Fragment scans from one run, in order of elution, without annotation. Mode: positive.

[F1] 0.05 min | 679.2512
strong (>30%): 337.1035 365.1351
medium (5-30%): 338.1035 366.1417
weak (<5%): 365.1926 367.1415

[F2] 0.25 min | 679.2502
strong (>30%): 337.1023 365.1346
medium (5-30%): 338.1037 366.1380 367.1405

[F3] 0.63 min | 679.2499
strong (>30%): 337.1041 365.1340
medium (5-30%): 338.1069 366.1395 367.1397
weak (<5%): 337.1818

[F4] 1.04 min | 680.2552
strong (>30%): 337.1035 365.1327
medium (5-30%): 338.1094 366.1411
weak (<5%): 337.2070 365.2455 367.1469 388.7918

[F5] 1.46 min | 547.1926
strong (>30%): 337.1036
medium (5-30%): 233.0665 235.0857 280.8897 338.1036 339.1083 366.7784 383.9312 400.9172 475.0513 479.1617 483.5071 525.7792 527.3966

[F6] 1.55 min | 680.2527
strong (>30%): 337.1025 365.1366
medium (5-30%): 338.1094 366.1367
weak (<5%): 339.1226 367.1419 407.0680

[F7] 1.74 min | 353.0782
strong (>30%): 105.0343 163.0751
medium (5-30%): 164.0794 215.0224 313.1999 331.2136 333.2497 334.2527 349.2250
weak (<5%): 164.9200 192.1024 243.0991 244.8989 295.0478 295.1886 335.2358 341.2477 343.1736

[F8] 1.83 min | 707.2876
strong (>30%): 365.1342
medium (5-30%): 338.0971 365.0631 366.1429 411.9380 451.0442 490.9719 524.6713 524.8129 548.9099 574.7344 690.5190

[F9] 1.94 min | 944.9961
strong (>30%): 337.1087 945.0063
medium (5-30%): 233.0805 338.1244 404.4794 633.7706 638.8698 697.7167 738.5264 775.6168 847.0380

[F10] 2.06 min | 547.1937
strong (>30%): 337.1045
medium (5-30%): 164.9195 233.0798 335.0855 337.0486 338.1071 375.0726 389.0500 418.7655 485.1488

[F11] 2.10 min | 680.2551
strong (>30%): 337.1052 365.1346
medium (5-30%): 338.1045 366.1399
weak (<5%): 143.1073 337.1502 337.2321 365.3631 367.1401 424.0432 472.9669 514.6894 624.8309 641.6367

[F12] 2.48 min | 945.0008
strong (>30%): 233.0739 337.0984 365.1375 560.6901 684.8917 698.7947 839.9483 882.9220 944.9930
medium (5-30%): 544.9300 622.9069

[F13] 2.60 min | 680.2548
strong (>30%): 337.1050 365.1350 366.1380
medium (5-30%): 338.1059 367.1425
weak (<5%): 267.1529 338.8613 391.0721 431.7416 474.0384 570.8564

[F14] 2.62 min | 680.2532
strong (>30%): 337.1021 365.1344
medium (5-30%): 338.1060 366.1388
weak (<5%): 105.0344 163.0790 233.0851 243.0988 367.1508

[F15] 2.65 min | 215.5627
strong (>30%): 78.9844 105.0324 116.9974 160.9919 190.9523 202.0132
medium (5-30%): 107.0424 109.0510 152.0189 154.9312 156.9203 176.8874 186.0556 191.0209 197.0099 202.0497 208.9668

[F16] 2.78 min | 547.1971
strong (>30%): 337.1040 338.1061
medium (5-30%): 105.9076 164.9402 178.9845 207.0491 232.9301 233.0791 240.0965 265.1467 291.1371 321.0979 339.1172 383.1051 391.0195 400.0887 435.0997 544.2772

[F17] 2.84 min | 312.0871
strong (>30%): 105.0339 149.0611
medium (5-30%): 106.0318 134.9991 153.0240 182.0588 193.0949 197.0088 208.9747 210.0563 214.9835 215.0086 235.0683 254.0460 264.9213
weak (<5%): 136.0862 155.0089 173.9871

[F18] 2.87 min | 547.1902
strong (>30%): 337.1052
medium (5-30%): 233.0769 338.1074 340.1131 395.9178
weak (<5%): 237.1051 320.9174 336.0886 337.1761 343.0219 401.8574 405.9447 407.0664 423.0014 426.7843 432.9743 447.0302 459.2192

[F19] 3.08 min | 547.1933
strong (>30%): 337.1015
medium (5-30%): 166.9448 176.1266 181.0188 233.0805 235.0945 338.0990 407.8339 472.7088
weak (<5%): 115.9590 121.1022 240.1350 285.0550 332.8820 366.1421 419.0396 485.1085 544.4486

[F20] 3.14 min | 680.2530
strong (>30%): 337.1021 365.1349
medium (5-30%): 338.1093 366.1352
weak (<5%): 365.0822 367.1389

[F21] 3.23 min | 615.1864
strong (>30%): 337.1041
medium (5-30%): 301.0733 338.1070
weak (<5%): 339.1081

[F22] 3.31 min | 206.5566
strong (>30%): 105.0337 118.0117 160.9887 188.9726 197.0077 202.0164
medium (5-30%): 77.0279 126.9672 147.0279 147.9814 148.1092 161.0874 163.0236 170.0289 175.9373 180.0599 194.1075 194.8607

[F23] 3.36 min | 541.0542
strong (>30%): 156.0115 271.0305
medium (5-30%): 108.0437 157.0153 177.9721 272.0322
weak (<5%): 116.0271 149.0618 158.0079 273.0258

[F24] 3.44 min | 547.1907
strong (>30%): 233.0747 337.1044
medium (5-30%): 165.9957 235.0958 235.9570 294.8919 338.1072 356.0963 395.4705
weak (<5%): 235.0562 299.2035 339.1125 346.9927 365.1409 399.8275 403.7656 466.7706 474.8483

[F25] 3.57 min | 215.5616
strong (>30%): 105.0335 160.9899 179.0007 197.0100
medium (5-30%): 84.9620 98.9748 103.9228 117.0021 126.0356 136.0013 136.9202 144.0585 149.9374 152.0420 152.1171 172.0791 184.0089 190.9535

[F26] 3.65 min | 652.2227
strong (>30%): 337.1038
medium (5-30%): 338.1069 365.1352
weak (<5%): 339.1051 366.1360

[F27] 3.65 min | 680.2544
strong (>30%): 337.1029 365.1339
medium (5-30%): 338.1071 366.1364
weak (<5%): 367.1426

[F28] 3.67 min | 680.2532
strong (>30%): 337.1025 365.1338
medium (5-30%): 338.1076 366.1379
weak (<5%): 367.1399

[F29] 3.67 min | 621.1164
strong (>30%): 337.1050
medium (5-30%): 164.9282 290.0385 307.0055 307.1542 310.1385 334.8299 338.1097 365.1331 366.1369 500.9369 619.2088
weak (<5%): 285.0235 464.9744 556.7326

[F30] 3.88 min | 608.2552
strong (>30%): 337.1064
medium (5-30%): 164.9214 179.0053 209.0313 233.0307 337.3090 338.1012 339.1082 365.1361 366.1434 373.0657 383.1384 388.1595 427.1223 427.1816 432.8222 468.1394 512.9583

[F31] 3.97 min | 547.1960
strong (>30%): 337.1044
medium (5-30%): 233.0760 338.1071 428.8137 438.0089
weak (<5%): 150.0296 157.0217 214.9148 227.0554 281.8936 296.9132 298.9445 316.8724 318.8547 339.1073 468.1240 488.2233 533.0847

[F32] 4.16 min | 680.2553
strong (>30%): 337.1024 365.1361
medium (5-30%): 338.1073 366.1379
weak (<5%): 367.1423

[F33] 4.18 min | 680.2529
strong (>30%): 337.1037 365.1350
medium (5-30%): 338.1051 366.1401
weak (<5%): 243.0983 339.1100

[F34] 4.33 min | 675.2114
strong (>30%): 365.1344
medium (5-30%): 333.0620 337.1024 366.1366
weak (<5%): 163.0750 335.0619 367.1336

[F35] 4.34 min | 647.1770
strong (>30%): 333.0614 337.1032
medium (5-30%): 149.0602 334.0659 338.1076
weak (<5%): 335.0642

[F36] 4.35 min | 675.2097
strong (>30%): 365.1363
medium (5-30%): 163.0758 333.0608 337.1041 366.1388
weak (<5%): 149.0568 243.1001 334.0604 335.0639 365.1971

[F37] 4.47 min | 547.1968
strong (>30%): 337.1028
medium (5-30%): 233.0771 338.1049
weak (<5%): 149.0591 219.9218 235.0933 245.0593 339.1045 372.8219 381.8324 384.2857 389.1304 392.8661 397.8168 422.0237 429.4049 454.8676 510.0232

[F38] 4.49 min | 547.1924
strong (>30%): 337.1037
medium (5-30%): 233.0756 338.1074 340.1116
weak (<5%): 115.9589 208.9578 234.0721 235.1231 252.8927 296.9118 337.0376 346.8141 365.1184 442.1447 451.1782 451.4947 480.4837 494.8120

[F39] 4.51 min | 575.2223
strong (>30%): 337.1034 365.1344
medium (5-30%): 149.0578 150.0595 180.0066 233.0746 240.9595 246.0853 261.1147 338.1078 366.1422 368.1641 373.0685 401.1082 442.3918 517.4371 532.9803 533.9289

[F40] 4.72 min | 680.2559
strong (>30%): 337.1046 365.1357
medium (5-30%): 338.1069 366.1383
weak (<5%): 337.2268 367.1373

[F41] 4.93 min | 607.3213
strong (>30%): 278.1906 337.1029
medium (5-30%): 105.0714 117.0670 233.0998 233.1300 263.1610 279.1913 289.1550 306.8666 319.9030 338.1120 365.1354 365.1845 410.9400 434.8030 453.1707 501.8148

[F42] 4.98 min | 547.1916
strong (>30%): 337.1026
medium (5-30%): 115.0536 164.9161 215.0219 233.0786 233.1348 249.0935 262.8879 278.1930 332.9445 338.1062 526.0518
weak (<5%): 191.0907 223.8717 337.7012 398.9997 407.0665 455.0998

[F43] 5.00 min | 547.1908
strong (>30%): 337.1017
medium (5-30%): 233.0776 258.9637 278.1873 338.1096 344.1692 345.9099 420.4918 451.0880
weak (<5%): 164.9207 205.1000 223.0268 235.1314 246.8983 269.0801 318.8388 409.8691 425.0486

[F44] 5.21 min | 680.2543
strong (>30%): 337.1031 365.1353
medium (5-30%): 366.1362
weak (<5%): 338.1071 339.1025 367.1385

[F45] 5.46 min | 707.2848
strong (>30%): 365.1350
medium (5-30%): 137.0959 291.0179 337.1061 338.1101 366.1341 367.1389 373.0630 505.8995 511.1626 665.1555
weak (<5%): 300.8334 305.1319 322.0949 362.8859 529.0129 543.0211 565.7878

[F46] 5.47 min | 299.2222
strong (>30%): 184.1110 212.1062 268.0953
medium (5-30%): 269.1028 286.1096
weak (<5%): 119.0855 123.0815 185.1195 200.1041 213.1092 240.1001

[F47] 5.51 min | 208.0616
strong (>30%): 77.0638 105.0343 123.0824 137.0827 150.0907 160.9881 178.9994 184.1107 199.0479 200.0421 202.0113
medium (5-30%): 106.0830 145.0120 147.9803 153.0509 184.0020 190.0270 197.9808

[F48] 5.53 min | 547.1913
strong (>30%): 337.1023
medium (5-30%): 233.0387 233.0775 322.1046 338.1106 339.1092 407.0598 469.0334 475.1273 490.7746
weak (<5%): 215.0231 234.0770 237.1434 309.1625 349.0327 410.9010 432.7698 462.7332

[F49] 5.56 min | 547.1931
strong (>30%): 337.1026
medium (5-30%): 149.0565 201.1157 233.0729 338.1094 365.1312 432.7686 524.8762
weak (<5%): 291.0392 294.0158 294.8842 338.3062 339.1043 396.8523 400.8708 435.9598 450.7858 510.8907

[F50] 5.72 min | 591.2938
strong (>30%): 277.1755 337.0996
medium (5-30%): 164.9178 275.1752 277.1325 278.1788 303.0906 313.2042 316.3311 338.1107 401.1010 436.7910
weak (<5%): 149.0583 222.1483 279.1775 366.1406 388.8181 555.0114

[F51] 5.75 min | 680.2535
strong (>30%): 337.1027 365.1343
medium (5-30%): 338.1050 366.1383
weak (<5%): 243.0966 339.1104 367.1370

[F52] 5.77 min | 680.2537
strong (>30%): 337.1020 365.1338
medium (5-30%): 338.1080 366.1397
weak (<5%): 367.1395

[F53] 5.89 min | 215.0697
strong (>30%): 184.1120 212.1045
medium (5-30%): 103.0083 105.0347 133.0993 156.0812 185.1139 185.1496 201.0209 213.1076
weak (<5%): 84.9942 121.0207 139.0284 181.0421 185.0849 197.0101 204.0581 212.1440

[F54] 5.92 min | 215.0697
strong (>30%): 184.1106 212.1071
medium (5-30%): 105.0351 121.0139 156.0820 181.0412 185.1138 213.1111
weak (<5%): 79.9399 100.0246 104.9065 134.0137 136.0426 136.9243 172.0305 175.1054 212.0654 212.2369

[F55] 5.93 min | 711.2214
strong (>30%): 398.0893 416.0997
medium (5-30%): 336.1221 399.0941 417.1028 711.2188
weak (<5%): 388.0696 400.0935 418.1035

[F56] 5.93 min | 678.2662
strong (>30%): 336.1199
medium (5-30%): 337.1224 365.1334
weak (<5%): 338.1223

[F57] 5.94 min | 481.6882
strong (>30%): 325.1223 334.1263
medium (5-30%): 306.0997 311.1039 315.7171 320.1053 321.1060 325.1630 326.1232 335.1195 336.1164 337.1036 337.1269 342.1160 365.1386 366.0832 390.0978
weak (<5%): 373.1417

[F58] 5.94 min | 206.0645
strong (>30%): 105.0351 184.1129 197.0140
medium (5-30%): 97.9921 118.0338 136.9264 152.0225 154.9326 156.0715 157.0805 160.9920 169.0866 179.0016 183.0278 185.1135 194.0652

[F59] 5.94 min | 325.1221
strong (>30%): 268.0950 318.1175
medium (5-30%): 140.9965 149.0623 269.1038 282.0900 283.1050 286.1096 297.0912 300.1085 306.0941 311.1092 319.0787 320.1211
weak (<5%): 175.1511 189.0505 307.0797 321.1109

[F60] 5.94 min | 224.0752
strong (>30%): 212.1079
medium (5-30%): 98.9888 133.0975 144.0802 148.9821 149.0273 152.0162 156.0781 184.1162 185.1151 197.0142 199.0457 201.0379 213.1122 215.0195

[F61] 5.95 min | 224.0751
strong (>30%): 97.9913 184.1121 212.1065
medium (5-30%): 98.0315 103.0075 105.0366 134.0167 135.0488 143.0023 149.0213 149.9300 156.0222 173.0615 176.0790 185.1173 213.1159 215.0217 219.0174

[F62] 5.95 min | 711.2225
strong (>30%): 398.0907 416.1003
medium (5-30%): 336.1201 337.1123 365.1343 388.0647 399.0904 417.1053 418.1045
weak (<5%): 167.0820 282.9235 338.0997 366.1353 370.0697 434.1095 470.0655 711.2181

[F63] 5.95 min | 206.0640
strong (>30%): 184.1115
medium (5-30%): 97.9889 99.9879 105.0372 106.0372 148.1110 154.0630 156.0777 169.9888 179.0002 179.1068 184.0057 185.1190 192.0636 196.1154 197.0165 198.0132 202.0194

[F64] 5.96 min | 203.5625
strong (>30%): 84.9607 184.1107
medium (5-30%): 98.9897 105.0387 118.0165 118.9995 139.0283 173.0798 180.0052 190.0439 202.0114 202.0605

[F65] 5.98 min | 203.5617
strong (>30%): 93.0655 102.9664 133.9878 141.0612 150.9718 154.0736 155.9834 163.0266 175.0844 181.0607 193.0742

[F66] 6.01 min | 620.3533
strong (>30%): 336.1190 337.1084
medium (5-30%): 125.9915 233.0725 247.0868 249.1796 278.1848 305.2005 307.2279 329.0948 336.8774 338.1004 338.1383 352.9814 354.1530 364.9447 381.9677 540.0032

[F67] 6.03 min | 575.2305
strong (>30%): 336.1198 337.1097 365.1398
medium (5-30%): 165.0570 261.1136 336.1838 338.0460 338.1077 366.1371 422.4510 487.1045
weak (<5%): 335.8296 377.1797 386.9978 417.0866 478.8844 496.7627 555.7867

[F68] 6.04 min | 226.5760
strong (>30%): 105.0338 149.0565 160.9928 184.1116 212.1083 215.0224
medium (5-30%): 95.0402 97.0625 97.9690 143.0688 147.9843 172.9339 179.1134 179.9699 195.9443 201.0428 202.0177 207.0481

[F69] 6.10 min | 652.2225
strong (>30%): 337.1033
medium (5-30%): 336.1197 338.1068
weak (<5%): 339.1083

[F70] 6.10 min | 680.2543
strong (>30%): 337.1033 365.1346
medium (5-30%): 336.1203 338.1104 366.1382
weak (<5%): 243.1007 365.1894 367.1403

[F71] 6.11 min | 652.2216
strong (>30%): 337.1033
medium (5-30%): 336.1186 338.1073
weak (<5%): 339.1072

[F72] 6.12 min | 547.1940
strong (>30%): 337.1025
medium (5-30%): 164.9185 233.0785 336.1186 338.1095
weak (<5%): 221.9418 234.0758 234.1277 235.1388 263.1290 328.9016 329.0917 338.2064 339.1069 349.1700 360.7846 393.0762 419.8900

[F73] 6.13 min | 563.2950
strong (>30%): 336.1193 337.1016
medium (5-30%): 164.9216 178.0509 201.1159 234.0806 248.9673 249.1846 309.0457 338.1038 343.9623 356.7704 416.8596 423.9993 440.2068 442.7610 457.3618 499.0595

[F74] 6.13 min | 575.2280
strong (>30%): 337.1039 365.1321
medium (5-30%): 149.0569 171.0640 207.0777 234.0637 234.0808 261.1081 262.1089 279.1888 305.2245 314.8618 336.1191 338.1075 366.1387 372.9711 447.0486 454.9941

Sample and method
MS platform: maXis
Study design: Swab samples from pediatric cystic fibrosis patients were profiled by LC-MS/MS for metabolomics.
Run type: pooled QC
Method: maXis LC-MS/MS
Project: Pediatric CF samples
